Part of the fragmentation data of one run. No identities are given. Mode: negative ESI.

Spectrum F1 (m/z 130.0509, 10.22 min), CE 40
**high (30-70%)** 130.0507
**top (above 70% of base peak)** 88.0405

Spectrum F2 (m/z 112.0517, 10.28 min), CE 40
**low (below 10%)** 68.9957
**top (above 70% of base peak)** 112.0516

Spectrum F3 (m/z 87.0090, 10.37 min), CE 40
**mid (10-30%)** 66.1345 / 53.4092 / 64.8374 / 52.8813
**top (above 70% of base peak)** 87.0090

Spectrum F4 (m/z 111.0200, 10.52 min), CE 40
**low (below 10%)** 103.7848 / 81.6613 / 101.7729 / 57.1628 / 50.4149 / 53.7238
**top (above 70% of base peak)** 111.0200

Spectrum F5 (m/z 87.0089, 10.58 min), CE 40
**high (30-70%)** 73.2618 / 55.9158
**top (above 70% of base peak)** 87.0092

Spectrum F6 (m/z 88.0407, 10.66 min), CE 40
**low (below 10%)** 84.8700
**top (above 70% of base peak)** 88.0406

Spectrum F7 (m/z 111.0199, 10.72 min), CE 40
**low (below 10%)** 66.7265
**top (above 70% of base peak)** 111.0199

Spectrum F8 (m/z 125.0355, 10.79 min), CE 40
**high (30-70%)** 125.0360 / 120.4229 / 121.0504 / 103.3625
**top (above 70% of base peak)** 59.0136

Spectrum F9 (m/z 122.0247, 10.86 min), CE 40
**high (30-70%)** 94.0295 / 61.9883
**top (above 70% of base peak)** 122.0246

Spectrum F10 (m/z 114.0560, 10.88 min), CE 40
**low (below 10%)** 66.0348
**top (above 70% of base peak)** 114.0560

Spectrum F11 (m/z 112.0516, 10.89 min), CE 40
**low (below 10%)** 68.9959
**top (above 70% of base peak)** 112.0516

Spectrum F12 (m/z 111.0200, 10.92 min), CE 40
**low (below 10%)** 83.9550
**mid (10-30%)** 78.9593
**top (above 70% of base peak)** 111.0200

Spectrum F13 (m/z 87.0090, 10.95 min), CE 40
**mid (10-30%)** 67.8281 / 73.8393 / 71.3480 / 67.5730 / 62.6410 / 61.5098 / 51.9275
**top (above 70% of base peak)** 87.0090

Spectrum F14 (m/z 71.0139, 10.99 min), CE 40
**mid (10-30%)** 69.0992
**top (above 70% of base peak)** 71.0139

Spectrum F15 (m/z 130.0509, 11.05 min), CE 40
**high (30-70%)** 130.0509
**top (above 70% of base peak)** 88.0406

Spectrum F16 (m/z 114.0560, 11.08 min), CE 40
**low (below 10%)** 52.8990
**top (above 70% of base peak)** 114.0560

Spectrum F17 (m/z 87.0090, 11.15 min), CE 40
**high (30-70%)** 74.3448 / 63.7347
**top (above 70% of base peak)** 87.0087

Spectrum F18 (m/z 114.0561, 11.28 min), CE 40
**low (below 10%)** 66.0348
**top (above 70% of base peak)** 114.0560

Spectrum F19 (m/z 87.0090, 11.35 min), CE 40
**mid (10-30%)** 54.1657
**high (30-70%)** 57.8791 / 68.2201 / 66.0459 / 61.1391 / 60.6407
**top (above 70% of base peak)** 87.0091

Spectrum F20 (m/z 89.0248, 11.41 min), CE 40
**low (below 10%)** 84.2907 / 75.8274 / 82.2014 / 73.3953 / 60.7844
**top (above 70% of base peak)** 89.0246

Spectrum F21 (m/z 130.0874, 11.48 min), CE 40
**low (below 10%)** 88.0407
**top (above 70% of base peak)** 130.0873

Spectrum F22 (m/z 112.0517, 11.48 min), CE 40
**low (below 10%)** 68.9958
**top (above 70% of base peak)** 112.0516

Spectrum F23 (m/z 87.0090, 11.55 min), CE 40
**mid (10-30%)** 80.7641 / 71.6570
**top (above 70% of base peak)** 87.0090

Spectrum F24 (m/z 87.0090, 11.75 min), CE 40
**mid (10-30%)** 76.5400 / 59.6307
**high (30-70%)** 61.9190 / 80.2121
**top (above 70% of base peak)** 87.0090

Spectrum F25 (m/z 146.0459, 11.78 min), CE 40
**high (30-70%)** 146.0460 / 102.0557 / 64.8949 / 62.9119 / 62.0009
**top (above 70% of base peak)** 59.0136 / 61.9883

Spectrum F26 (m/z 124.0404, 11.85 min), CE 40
**high (30-70%)** 82.1470 / 55.2152 / 69.3323 / 51.1473 / 50.9995 / 50.8427
**top (above 70% of base peak)** 59.0136 / 85.7459 / 78.8601 / 85.8317

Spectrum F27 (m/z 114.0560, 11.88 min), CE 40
**low (below 10%)** 66.0350
**top (above 70% of base peak)** 114.0560

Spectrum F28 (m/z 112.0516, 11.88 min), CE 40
**low (below 10%)** 68.9958
**top (above 70% of base peak)** 112.0516

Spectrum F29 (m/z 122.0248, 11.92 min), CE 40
**mid (10-30%)** 50.0710
**high (30-70%)** 61.9882 / 94.0298
**top (above 70% of base peak)** 122.0246

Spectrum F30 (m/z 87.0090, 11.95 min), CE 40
**mid (10-30%)** 81.9496 / 71.0148 / 62.4511
**top (above 70% of base peak)** 87.0089

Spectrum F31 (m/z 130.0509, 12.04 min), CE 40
**high (30-70%)** 130.0512
**top (above 70% of base peak)** 88.0407

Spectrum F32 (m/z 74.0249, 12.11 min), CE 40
**low (below 10%)** 58.8488 / 62.9771 / 50.2271 / 51.9986
**top (above 70% of base peak)** 74.0249

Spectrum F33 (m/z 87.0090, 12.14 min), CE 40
**high (30-70%)** 58.3529 / 54.1999 / 65.0424 / 80.4162 / 53.9856 / 68.3631
**top (above 70% of base peak)** 87.0089

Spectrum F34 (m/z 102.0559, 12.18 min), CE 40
**mid (10-30%)** 59.0136
**top (above 70% of base peak)** 102.0559

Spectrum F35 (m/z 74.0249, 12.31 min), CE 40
**low (below 10%)** 73.0094
**top (above 70% of base peak)** 74.0249

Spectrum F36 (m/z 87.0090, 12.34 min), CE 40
**mid (10-30%)** 64.1595 / 63.2929 / 63.0543 / 61.4851
**top (above 70% of base peak)** 87.0089

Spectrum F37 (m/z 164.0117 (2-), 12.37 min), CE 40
**top (above 70% of base peak)** 121.0295

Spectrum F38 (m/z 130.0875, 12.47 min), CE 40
**low (below 10%)** 88.0407
**top (above 70% of base peak)** 130.0874

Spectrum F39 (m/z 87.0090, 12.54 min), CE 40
**mid (10-30%)** 57.2090 / 50.4176 / 50.5858 / 70.8499 / 60.1035 / 53.3831
**top (above 70% of base peak)** 87.0089

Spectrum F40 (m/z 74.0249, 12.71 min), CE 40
**low (below 10%)** 57.6830
**top (above 70% of base peak)** 74.0249

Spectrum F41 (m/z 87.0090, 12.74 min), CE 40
**mid (10-30%)** 62.9229 / 67.8605 / 53.3016 / 57.5890
**top (above 70% of base peak)** 87.0090

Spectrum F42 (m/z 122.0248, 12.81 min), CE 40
**high (30-70%)** 122.0327
**top (above 70% of base peak)** 122.0247

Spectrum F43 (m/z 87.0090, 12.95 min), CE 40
**mid (10-30%)** 87.0452
**top (above 70% of base peak)** 87.0089

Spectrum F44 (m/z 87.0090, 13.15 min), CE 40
**mid (10-30%)** 80.0263
**high (30-70%)** 50.0525
**top (above 70% of base peak)** 87.0089

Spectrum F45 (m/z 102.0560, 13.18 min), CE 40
**mid (10-30%)** 83.8725 / 59.0138
**top (above 70% of base peak)** 102.0558

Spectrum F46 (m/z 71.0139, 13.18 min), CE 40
**high (30-70%)** 64.3638
**top (above 70% of base peak)** 71.0138

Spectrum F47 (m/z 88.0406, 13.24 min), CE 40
**top (above 70% of base peak)** 88.0406

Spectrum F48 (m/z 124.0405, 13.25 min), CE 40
**high (30-70%)** 55.1950 / 66.1932 / 76.3430 / 54.8593 / 59.4500 / 59.1460 / 51.8559 / 58.0639
**top (above 70% of base peak)** 59.0135

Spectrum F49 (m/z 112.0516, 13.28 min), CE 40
**low (below 10%)** 68.9958
**top (above 70% of base peak)** 112.0516

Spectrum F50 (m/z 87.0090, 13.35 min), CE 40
**high (30-70%)** 56.5359 / 78.3433
**top (above 70% of base peak)** 87.0090

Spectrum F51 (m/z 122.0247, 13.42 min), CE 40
**high (30-70%)** 60.0170 / 80.9895
**top (above 70% of base peak)** 122.0245

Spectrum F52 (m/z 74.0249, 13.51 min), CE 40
**top (above 70% of base peak)** 74.0249

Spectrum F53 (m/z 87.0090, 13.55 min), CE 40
**mid (10-30%)** 58.6024 / 78.1306 / 60.1701 / 50.4578
**top (above 70% of base peak)** 87.0086

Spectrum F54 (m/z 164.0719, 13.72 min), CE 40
**mid (10-30%)** 164.0717 / 72.0092
**high (30-70%)** 147.0453
**top (above 70% of base peak)** 121.0295

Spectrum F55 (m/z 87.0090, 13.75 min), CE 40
**mid (10-30%)** 50.5551 / 85.4493 / 83.7832
**top (above 70% of base peak)** 87.0090

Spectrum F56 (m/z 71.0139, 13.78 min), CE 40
**top (above 70% of base peak)** 71.0139

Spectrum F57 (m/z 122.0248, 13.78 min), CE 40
**high (30-70%)** 60.0171 / 76.9903 / 72.9264
**top (above 70% of base peak)** 122.0247

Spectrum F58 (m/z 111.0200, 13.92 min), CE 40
**low (below 10%)** 67.0189 / 91.4235 / 65.6409
**top (above 70% of base peak)** 111.0199

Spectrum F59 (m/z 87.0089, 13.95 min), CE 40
**mid (10-30%)** 64.6354
**top (above 70% of base peak)** 87.0090

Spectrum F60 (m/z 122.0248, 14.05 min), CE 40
**mid (10-30%)** 62.0214
**high (30-70%)** 60.0170 / 94.0299
**top (above 70% of base peak)** 122.0247

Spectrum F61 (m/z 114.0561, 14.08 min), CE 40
**low (below 10%)** 66.0349
**top (above 70% of base peak)** 114.0560

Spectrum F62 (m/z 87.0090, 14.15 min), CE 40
**mid (10-30%)** 59.3992 / 60.6946 / 63.3332 / 77.2203
**top (above 70% of base peak)** 87.0090

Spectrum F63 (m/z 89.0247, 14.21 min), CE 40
**low (below 10%)** 71.0137 / 67.1687 / 72.4265 / 54.5504 / 55.7553 / 67.2041
**top (above 70% of base peak)** 89.0246

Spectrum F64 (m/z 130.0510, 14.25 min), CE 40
**high (30-70%)** 130.0513
**top (above 70% of base peak)** 88.0404

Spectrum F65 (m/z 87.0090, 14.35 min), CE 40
**mid (10-30%)** 66.2899
**high (30-70%)** 82.6716 / 72.6801
**top (above 70% of base peak)** 87.0089

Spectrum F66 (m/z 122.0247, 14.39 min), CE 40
**mid (10-30%)** 59.0137
**top (above 70% of base peak)** 122.0248

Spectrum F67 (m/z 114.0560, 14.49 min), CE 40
**low (below 10%)** 66.0348
**top (above 70% of base peak)** 114.0560

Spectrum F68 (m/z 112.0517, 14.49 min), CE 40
**low (below 10%)** 68.9958
**top (above 70% of base peak)** 112.0516

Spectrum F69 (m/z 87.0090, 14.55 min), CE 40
**mid (10-30%)** 52.0780 / 56.3748 / 53.4452 / 58.5678 / 51.9276
**top (above 70% of base peak)** 87.0090

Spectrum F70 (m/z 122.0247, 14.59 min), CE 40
**mid (10-30%)** 94.0303 / 59.0135
**high (30-70%)** 60.0172
**top (above 70% of base peak)** 122.0248

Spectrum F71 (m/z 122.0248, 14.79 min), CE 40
**mid (10-30%)** 113.7007 / 94.7500 / 103.7364 / 97.4028 / 52.2919
**high (30-70%)** 61.9882 / 52.6800
**top (above 70% of base peak)** 122.0247

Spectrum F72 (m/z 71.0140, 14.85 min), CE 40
**mid (10-30%)** 61.1455
**top (above 70% of base peak)** 71.0139

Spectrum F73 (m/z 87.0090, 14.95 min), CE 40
**mid (10-30%)** 76.3341 / 61.9777 / 70.6828
**top (above 70% of base peak)** 87.0089

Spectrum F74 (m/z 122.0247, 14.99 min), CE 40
**mid (10-30%)** 61.9882 / 104.8806 / 91.8839 / 96.0879
**high (30-70%)** 94.0299
**top (above 70% of base peak)** 122.0246

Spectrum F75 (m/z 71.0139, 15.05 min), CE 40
**mid (10-30%)** 67.4409
**top (above 70% of base peak)** 71.0140

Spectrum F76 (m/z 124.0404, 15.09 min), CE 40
**high (30-70%)** 110.9950 / 95.7050 / 52.6075 / 69.6148 / 80.6339
**top (above 70% of base peak)** 59.0136

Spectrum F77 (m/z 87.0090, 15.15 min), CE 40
**mid (10-30%)** 63.2837 / 78.4746 / 63.9758 / 54.1336 / 50.5003 / 50.2845 / 65.1241
**top (above 70% of base peak)** 87.0091

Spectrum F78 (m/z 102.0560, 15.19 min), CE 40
**low (below 10%)** 57.0343
**mid (10-30%)** 73.0299 / 59.0137 / 62.0616
**top (above 70% of base peak)** 102.0561

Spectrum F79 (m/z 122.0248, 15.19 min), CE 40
**mid (10-30%)** 109.9919 / 55.9580
**top (above 70% of base peak)** 122.0245

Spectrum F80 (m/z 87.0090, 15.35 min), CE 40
**mid (10-30%)** 69.8328 / 83.3288 / 81.0960 / 82.8606 / 57.1464 / 51.0585
**high (30-70%)** 78.1838
**top (above 70% of base peak)** 87.0091

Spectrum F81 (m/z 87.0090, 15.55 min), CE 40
**mid (10-30%)** 62.8386
**top (above 70% of base peak)** 87.0091

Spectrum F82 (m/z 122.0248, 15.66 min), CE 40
**mid (10-30%)** 59.0135 / 61.9885 / 62.0215 / 81.9623
**top (above 70% of base peak)** 122.0247

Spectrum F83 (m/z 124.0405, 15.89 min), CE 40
**high (30-70%)** 103.9491 / 118.0506 / 59.8113 / 66.5887 / 62.8499 / 65.2599 / 59.6402 / 60.4688
**top (above 70% of base peak)** 59.0137

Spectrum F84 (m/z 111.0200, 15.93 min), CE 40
**low (below 10%)** 79.1079 / 55.9119
**top (above 70% of base peak)** 111.0200

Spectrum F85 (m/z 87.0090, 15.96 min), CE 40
**mid (10-30%)** 87.3273
**top (above 70% of base peak)** 87.0091

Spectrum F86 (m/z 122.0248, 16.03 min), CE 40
**high (30-70%)** 61.9882 / 94.0300
**top (above 70% of base peak)** 122.0252

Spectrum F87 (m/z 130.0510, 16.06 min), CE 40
**high (30-70%)** 130.0509
**top (above 70% of base peak)** 88.0406

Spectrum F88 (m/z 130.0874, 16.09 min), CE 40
**low (below 10%)** 88.0407
**top (above 70% of base peak)** 130.0874

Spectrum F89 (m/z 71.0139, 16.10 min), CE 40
**mid (10-30%)** 58.7645
**top (above 70% of base peak)** 71.0138

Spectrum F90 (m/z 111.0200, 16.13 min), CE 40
**low (below 10%)** 86.0626 / 88.4760 / 91.1507 / 58.3737 / 85.2561
**top (above 70% of base peak)** 111.0199

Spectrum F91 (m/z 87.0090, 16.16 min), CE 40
**mid (10-30%)** 56.2877 / 58.1009
**high (30-70%)** 76.3991
**top (above 70% of base peak)** 87.0091

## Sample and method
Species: Homo sapiens
Mass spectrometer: Thermo Q Exactive Plus Orbitrap
Clinical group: glioblastoma
Material: tumor-infiltrating myeloid cells
This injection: treatment: Tumor; chromatography: HILIC; Water''s Xbridge amide (100 x 3mm, 3.5 um)
Data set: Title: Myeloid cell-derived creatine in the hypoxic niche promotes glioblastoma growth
